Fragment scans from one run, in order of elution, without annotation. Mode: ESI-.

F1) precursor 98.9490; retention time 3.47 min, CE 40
(59.014 | 133)
(98.949 | 999)

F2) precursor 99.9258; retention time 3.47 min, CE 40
(89.006 | 166)
(99.926 | 999)

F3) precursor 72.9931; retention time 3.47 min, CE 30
(72.993 | 280)
(73.030 | 999)

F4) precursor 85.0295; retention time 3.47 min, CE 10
(57.993 | 999)
(85.029 | 914)

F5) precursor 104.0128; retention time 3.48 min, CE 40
(104.013 | 999)

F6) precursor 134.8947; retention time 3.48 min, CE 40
(66.010 | 23)
(92.025 | 17)
(93.021 | 9)
(99.926 | 48)
(108.032 | 9)
(134.895 | 999)

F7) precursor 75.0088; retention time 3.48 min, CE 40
(68.694 | 56)
(71.066 | 73)
(75.009 | 999)

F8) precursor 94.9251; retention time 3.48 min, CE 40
(76.970 | 280)
(94.925 | 999)

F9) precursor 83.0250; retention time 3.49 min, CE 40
(68.002 | 58)
(83.025 | 999)

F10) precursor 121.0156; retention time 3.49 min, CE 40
(61.988 | 310)
(65.015 | 54)
(66.010 | 73)
(81.968 | 48)
(94.024 | 114)
(121.016 | 999)

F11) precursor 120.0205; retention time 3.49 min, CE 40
(61.988 | 999)
(65.015 | 12)
(66.010 | 73)
(93.021 | 510)

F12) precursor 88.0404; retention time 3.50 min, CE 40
(52.471 | 34)
(60.086 | 33)
(88.040 | 999)

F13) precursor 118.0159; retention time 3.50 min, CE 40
(64.007 | 54)
(66.010 | 93)
(74.025 | 50)
(90.010 | 370)
(92.068 | 43)
(100.926 | 109)
(118.016 | 999)

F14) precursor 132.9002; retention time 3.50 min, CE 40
(71.014 | 21)
(72.993 | 9)
(97.931 | 50)
(115.004 | 40)
(132.900 | 999)

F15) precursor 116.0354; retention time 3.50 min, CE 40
(99.926 | 999)
(116.035 | 196)

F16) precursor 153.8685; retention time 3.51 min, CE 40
(57.533 | 13)
(62.006 | 12)
(73.391 | 15)
(81.144 | 15)
(90.305 | 13)
(112.051 | 18)
(153.869 | 999)

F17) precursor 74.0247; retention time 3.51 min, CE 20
(74.025 | 999)

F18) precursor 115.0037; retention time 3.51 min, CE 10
(71.014 | 999)
(115.004 | 561)

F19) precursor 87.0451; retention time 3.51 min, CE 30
(87.009 | 999)
(87.045 | 443)

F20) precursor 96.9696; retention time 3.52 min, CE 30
(54.921 | 36)
(78.959 | 999)
(96.970 | 582)

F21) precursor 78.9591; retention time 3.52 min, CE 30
(66.418 | 65)
(78.959 | 999)

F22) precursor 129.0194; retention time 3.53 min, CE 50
(57.035 | 999)

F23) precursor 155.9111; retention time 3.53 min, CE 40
(61.988 | 999)
(125.893 | 24)
(155.911 | 525)

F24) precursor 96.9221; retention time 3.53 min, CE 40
(78.959 | 533)
(96.922 | 999)

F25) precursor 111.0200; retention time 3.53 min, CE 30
(111.010 | 173)
(111.020 | 999)
(111.030 | 162)

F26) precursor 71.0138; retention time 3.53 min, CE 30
(71.014 | 999)

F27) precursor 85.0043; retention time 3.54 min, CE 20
(77.551 | 979)
(78.859 | 999)

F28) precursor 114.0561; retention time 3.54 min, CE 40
(76.966 | 118)
(80.941 | 124)
(99.092 | 146)
(114.056 | 999)

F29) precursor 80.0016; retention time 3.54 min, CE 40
(80.002 | 999)

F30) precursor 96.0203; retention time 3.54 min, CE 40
(81.760 | 22)
(96.020 | 999)

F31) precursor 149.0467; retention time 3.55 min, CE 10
(61.988 | 466)
(63.993 | 565)
(149.047 | 999)

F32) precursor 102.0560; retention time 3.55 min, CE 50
(61.727 | 400)
(73.532 | 459)
(83.619 | 409)
(90.638 | 486)
(102.056 | 999)

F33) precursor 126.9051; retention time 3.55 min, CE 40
(52.356 | 18)
(59.014 | 60)
(94.483 | 16)
(126.905 | 999)

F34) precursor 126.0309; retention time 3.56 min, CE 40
(67.964 | 144)
(102.864 | 157)
(126.031 | 999)

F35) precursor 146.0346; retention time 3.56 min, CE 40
(61.988 | 999)
(66.010 | 195)
(92.013 | 28)
(118.016 | 50)
(119.024 | 50)
(120.032 | 19)
(146.036 | 138)

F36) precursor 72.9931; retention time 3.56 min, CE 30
(57.548 | 219)
(72.993 | 999)

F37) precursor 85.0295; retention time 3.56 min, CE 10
(57.993 | 999)
(85.030 | 978)

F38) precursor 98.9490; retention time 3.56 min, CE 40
(59.014 | 82)
(96.090 | 40)
(98.949 | 999)

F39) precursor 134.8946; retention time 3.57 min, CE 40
(66.010 | 203)
(79.036 | 14)
(92.026 | 74)
(93.021 | 119)
(99.926 | 52)
(108.032 | 132)
(108.040 | 20)
(134.895 | 999)

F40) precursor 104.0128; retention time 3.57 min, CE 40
(56.023 | 49)
(58.077 | 61)
(94.931 | 52)
(104.013 | 999)

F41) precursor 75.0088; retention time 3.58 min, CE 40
(58.262 | 57)
(73.250 | 65)
(75.009 | 999)

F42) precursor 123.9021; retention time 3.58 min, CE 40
(59.014 | 174)
(79.958 | 107)
(83.007 | 85)
(123.902 | 999)

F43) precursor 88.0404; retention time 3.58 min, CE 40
(52.423 | 40)
(59.122 | 42)
(60.136 | 36)
(60.642 | 35)
(88.040 | 999)

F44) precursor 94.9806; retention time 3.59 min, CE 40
(76.970 | 999)
(94.981 | 634)

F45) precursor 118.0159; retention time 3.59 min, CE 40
(66.010 | 99)
(74.025 | 52)
(90.010 | 320)
(100.926 | 47)
(106.131 | 37)
(118.016 | 999)

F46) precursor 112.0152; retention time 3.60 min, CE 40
(68.002 | 999)
(112.016 | 967)

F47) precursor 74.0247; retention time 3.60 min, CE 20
(52.514 | 37)
(74.025 | 999)

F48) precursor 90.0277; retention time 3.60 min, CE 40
(55.914 | 290)
(57.372 | 216)
(90.028 | 999)

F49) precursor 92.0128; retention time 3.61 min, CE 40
(65.015 | 999)
(68.076 | 264)
(72.552 | 295)

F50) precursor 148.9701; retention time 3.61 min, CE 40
(61.988 | 966)
(63.993 | 999)
(66.010 | 177)
(112.888 | 136)
(134.023 | 241)

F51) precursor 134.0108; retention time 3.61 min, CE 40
(66.010 | 456)
(92.025 | 220)
(107.024 | 291)
(107.036 | 999)
(134.011 | 577)

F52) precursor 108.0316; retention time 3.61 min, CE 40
(66.010 | 813)
(108.032 | 999)

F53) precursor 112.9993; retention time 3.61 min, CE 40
(68.996 | 999)

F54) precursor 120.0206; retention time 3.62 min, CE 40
(61.988 | 727)
(66.010 | 134)
(93.021 | 999)

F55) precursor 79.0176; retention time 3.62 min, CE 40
(78.919 | 461)
(79.018 | 999)

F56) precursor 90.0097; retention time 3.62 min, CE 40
(54.018 | 157)
(54.738 | 192)
(55.716 | 177)
(73.156 | 165)
(90.010 | 999)

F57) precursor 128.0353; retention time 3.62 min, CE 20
(117.461 | 20)
(128.035 | 999)

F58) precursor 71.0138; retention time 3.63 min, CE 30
(71.014 | 999)

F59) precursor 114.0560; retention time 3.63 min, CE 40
(54.295 | 132)
(61.243 | 119)
(90.761 | 126)
(108.348 | 129)
(114.056 | 999)

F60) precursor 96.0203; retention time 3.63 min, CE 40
(54.081 | 23)
(73.092 | 27)
(78.727 | 21)
(80.396 | 26)
(96.020 | 999)

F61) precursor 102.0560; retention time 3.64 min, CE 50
(61.988 | 999)
(102.056 | 694)

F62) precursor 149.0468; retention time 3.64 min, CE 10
(61.988 | 589)
(63.993 | 576)
(149.047 | 999)

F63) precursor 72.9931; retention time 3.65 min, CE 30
(65.104 | 196)
(72.993 | 999)

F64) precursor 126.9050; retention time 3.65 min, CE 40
(50.808 | 17)
(59.014 | 51)
(66.488 | 15)
(69.159 | 14)
(70.142 | 16)
(96.663 | 16)
(126.905 | 999)

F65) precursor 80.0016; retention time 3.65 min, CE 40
(76.033 | 22)
(80.002 | 999)

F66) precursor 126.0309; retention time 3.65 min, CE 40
(55.030 | 275)
(103.060 | 159)
(126.031 | 999)

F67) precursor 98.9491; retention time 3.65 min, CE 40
(51.941 | 39)
(59.014 | 198)
(98.949 | 999)

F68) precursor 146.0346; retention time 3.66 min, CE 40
(61.988 | 999)
(66.010 | 184)
(92.013 | 28)
(118.016 | 26)
(119.024 | 41)
(146.037 | 122)

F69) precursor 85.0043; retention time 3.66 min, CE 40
(51.045 | 999)
(60.332 | 976)
(71.293 | 875)
(79.824 | 939)

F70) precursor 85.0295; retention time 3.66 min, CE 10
(57.993 | 630)
(85.029 | 999)

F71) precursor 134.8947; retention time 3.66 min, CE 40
(66.010 | 333)
(92.026 | 77)
(93.021 | 129)
(99.926 | 44)
(108.032 | 174)
(108.863 | 17)
(134.895 | 999)

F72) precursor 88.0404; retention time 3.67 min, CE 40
(72.882 | 33)
(88.040 | 999)

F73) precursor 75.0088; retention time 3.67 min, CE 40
(75.009 | 999)

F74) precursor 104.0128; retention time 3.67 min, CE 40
(95.107 | 55)
(104.013 | 999)

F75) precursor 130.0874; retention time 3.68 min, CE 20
(52.953 | 75)
(61.988 | 90)
(83.669 | 73)
(130.088 | 999)

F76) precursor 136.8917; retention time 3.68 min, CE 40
(66.010 | 61)
(71.997 | 50)
(99.926 | 50)
(120.926 | 48)
(136.892 | 999)

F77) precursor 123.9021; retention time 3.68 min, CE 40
(59.014 | 131)
(79.957 | 142)
(123.902 | 999)

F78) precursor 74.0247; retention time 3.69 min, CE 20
(67.568 | 46)
(74.025 | 999)

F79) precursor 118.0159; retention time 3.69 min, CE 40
(66.010 | 120)
(74.025 | 48)
(90.010 | 384)
(100.926 | 82)
(115.102 | 52)
(118.016 | 999)

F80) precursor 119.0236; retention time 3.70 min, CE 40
(60.975 | 91)
(61.988 | 660)
(66.010 | 999)
(76.970 | 807)
(92.013 | 200)
(93.021 | 351)
(94.981 | 321)
(101.007 | 123)

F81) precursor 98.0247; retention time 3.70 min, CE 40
(52.078 | 188)
(67.905 | 147)
(68.387 | 160)
(75.344 | 145)
(98.025 | 999)

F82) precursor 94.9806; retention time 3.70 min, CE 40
(52.905 | 122)
(76.970 | 999)
(94.981 | 648)

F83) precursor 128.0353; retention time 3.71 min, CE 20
(104.428 | 24)
(128.035 | 999)

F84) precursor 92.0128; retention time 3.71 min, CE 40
(65.015 | 999)
(66.010 | 637)

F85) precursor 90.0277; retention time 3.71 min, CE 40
(68.694 | 291)
(78.569 | 288)
(90.028 | 999)

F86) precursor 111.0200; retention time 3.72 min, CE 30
(51.996 | 43)
(57.921 | 53)
(60.465 | 40)
(82.752 | 42)
(86.135 | 40)
(111.020 | 999)

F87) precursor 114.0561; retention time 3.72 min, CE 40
(64.214 | 132)
(83.613 | 119)
(102.199 | 138)
(114.056 | 999)

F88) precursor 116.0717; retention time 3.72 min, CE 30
(99.926 | 204)
(116.072 | 999)

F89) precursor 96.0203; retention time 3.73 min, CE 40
(87.445 | 24)
(93.816 | 27)
(96.020 | 999)

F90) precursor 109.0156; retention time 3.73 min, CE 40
(66.010 | 144)
(68.869 | 71)
(74.627 | 75)
(83.502 | 77)
(87.184 | 73)
(109.016 | 999)

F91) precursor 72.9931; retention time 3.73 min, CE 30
(61.203 | 336)
(62.443 | 310)
(72.993 | 999)

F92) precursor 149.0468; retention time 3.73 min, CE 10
(63.993 | 242)
(125.957 | 155)
(149.047 | 999)

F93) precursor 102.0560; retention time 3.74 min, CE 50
(61.988 | 999)
(69.412 | 292)
(84.145 | 250)
(102.056 | 357)

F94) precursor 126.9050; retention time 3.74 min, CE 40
(59.014 | 56)
(126.905 | 999)

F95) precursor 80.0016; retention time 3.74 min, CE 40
(73.093 | 28)
(80.002 | 999)

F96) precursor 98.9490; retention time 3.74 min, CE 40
(59.014 | 163)
(98.949 | 999)

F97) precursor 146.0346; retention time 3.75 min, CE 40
(61.988 | 687)
(66.010 | 999)
(92.013 | 95)
(118.016 | 282)
(119.024 | 241)
(146.036 | 752)

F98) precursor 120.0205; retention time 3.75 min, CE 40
(61.988 | 85)
(66.010 | 130)
(93.021 | 999)

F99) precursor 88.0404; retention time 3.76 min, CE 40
(76.528 | 40)
(84.138 | 41)
(88.040 | 999)

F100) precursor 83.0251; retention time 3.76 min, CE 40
(68.002 | 57)
(83.025 | 999)

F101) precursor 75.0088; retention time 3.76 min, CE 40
(63.200 | 59)
(64.109 | 58)
(75.009 | 999)

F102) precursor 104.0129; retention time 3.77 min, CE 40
(51.849 | 58)
(62.183 | 59)
(104.013 | 999)

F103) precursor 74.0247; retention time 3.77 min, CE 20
(74.004 | 38)
(74.025 | 999)

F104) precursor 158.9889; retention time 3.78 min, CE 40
(59.014 | 999)
(84.938 | 104)
(99.926 | 187)
(114.920 | 190)
(114.949 | 244)
(116.929 | 634)

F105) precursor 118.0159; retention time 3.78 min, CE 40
(61.989 | 58)
(66.010 | 132)
(74.025 | 58)
(90.010 | 311)
(118.016 | 999)

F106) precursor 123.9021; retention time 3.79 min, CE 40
(50.039 | 94)
(59.014 | 93)
(96.084 | 92)
(123.902 | 999)

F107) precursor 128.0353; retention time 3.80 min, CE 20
(52.852 | 22)
(62.670 | 24)
(128.035 | 999)

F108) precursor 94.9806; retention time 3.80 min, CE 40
(72.083 | 175)
(76.970 | 947)
(94.981 | 999)

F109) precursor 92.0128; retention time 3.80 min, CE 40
(63.076 | 197)
(65.015 | 974)
(66.010 | 999)

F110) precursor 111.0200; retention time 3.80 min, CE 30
(64.851 | 74)
(65.725 | 75)
(75.463 | 74)
(111.020 | 999)

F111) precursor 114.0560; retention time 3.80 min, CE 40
(64.792 | 156)
(97.834 | 124)
(114.056 | 999)

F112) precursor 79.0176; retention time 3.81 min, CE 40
(56.575 | 125)
(65.607 | 137)
(79.018 | 999)

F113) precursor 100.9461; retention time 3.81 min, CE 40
(59.353 | 95)
(61.865 | 92)
(71.373 | 90)
(82.564 | 88)
(100.946 | 999)

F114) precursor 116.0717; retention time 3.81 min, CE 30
(52.967 | 184)
(116.072 | 999)

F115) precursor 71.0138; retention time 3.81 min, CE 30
(53.452 | 245)
(55.865 | 220)
(71.014 | 999)

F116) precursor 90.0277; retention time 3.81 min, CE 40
(57.916 | 301)
(84.020 | 320)
(90.028 | 999)

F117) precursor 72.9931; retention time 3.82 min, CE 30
(57.815 | 169)
(62.140 | 168)
(72.993 | 999)

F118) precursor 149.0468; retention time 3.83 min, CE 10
(61.988 | 610)
(63.993 | 568)
(90.861 | 123)
(149.048 | 999)

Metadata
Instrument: Thermo Orbitrap Exploris 120
Sample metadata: run type: pooled QC; method: QC scan range m/z 70-160; chromatography: HILIC; Atlantis Premier BEH Z-HILIC Column (2.1 × 100 mm, 1.7 μm); material: Colon
Project: Untargeted metabolomics of the colon tissues from TIGARf/f mice and TIGARf/fVil1-Cre mice
Accession: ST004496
